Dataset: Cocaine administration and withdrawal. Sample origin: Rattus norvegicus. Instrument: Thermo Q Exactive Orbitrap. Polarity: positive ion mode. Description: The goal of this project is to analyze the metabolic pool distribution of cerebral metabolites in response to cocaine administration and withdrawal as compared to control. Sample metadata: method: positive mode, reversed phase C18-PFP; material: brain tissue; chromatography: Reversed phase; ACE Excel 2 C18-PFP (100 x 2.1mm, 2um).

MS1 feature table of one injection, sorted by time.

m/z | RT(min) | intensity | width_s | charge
433.2 | 2.57 | 1.9e5 | 3 | 1
364.2 | 2.57 | 1.8e5 | 2 | -
448.0 | 2.57 | 1.7e5 | 2 | 1
168.2 | 2.57 | 2.1e6 | 2 | -
447.0 | 2.57 | 2.2e5 | 2 | -
363.3 | 2.57 | 1.7e5 | 3 | -
352.8 | 2.58 | 3.2e5 | 2 | 1
351.8 | 2.58 | 1.6e5 | 2 | -
261.2 | 2.59 | 3.1e5 | 2 | 1
185.1 | 2.60 | 7.0e6 | 2 | -
368.8 | 2.60 | 3.5e6 | 2 | 1
201.9 | 2.60 | 1.0e6 | 2 | 1
390.9 | 2.60 | 2.5e5 | 2 | 1
207.2 | 2.60 | 1.6e5 | 2 | -
368.0 | 2.60 | 5.9e5 | 3 | -
201.3 | 2.60 | 3.3e5 | 1 | -
586.0 | 2.61 | 1.9e5 | 2 | -
584.9 | 2.61 | 1.8e5 | 3 | -
531.6 | 2.61 | 1.6e5 | 4 | 1
194.1 | 2.62 | 2.4e5 | 3 | -
401.0 | 2.62 | 2.3e5 | 2 | -
432.5 | 2.62 | 1.9e5 | 2 | -
415.8 | 2.64 | 3.7e5 | 2 | -
357.1 | 2.64 | 3.6e5 | 1 | 1
401.8 | 2.65 | 1.6e6 | 3 | 1
95.9 | 2.65 | 2.3e5 | 5 | -
400.1 | 2.65 | 1.7e5 | 3 | -
356.6 | 2.65 | 5.4e5 | 2 | -
344.2 | 2.65 | 5.0e5 | 2 | 1
534.0 | 2.65 | 3.5e5 | 2 | 1
568.5 | 2.65 | 1.7e5 | 1 | -
569.2 | 2.66 | 1.1e6 | 2 | -
427.1 | 2.66 | 2.1e5 | 2 | 1
235.2 | 2.66 | 6.4e5 | 2 | 1
628.1 | 2.68 | 2.5e5 | 2 | -
784.6 | 2.68 | 2.0e5 | 2 | 1
190.1 | 2.70 | 5.3e5 | 4 | 1
564.0 | 2.70 | 3.5e5 | 2 | 1
449.8 | 2.72 | 2.4e5 | 2 | -
362.0 | 2.73 | 3.2e6 | 2 | 1
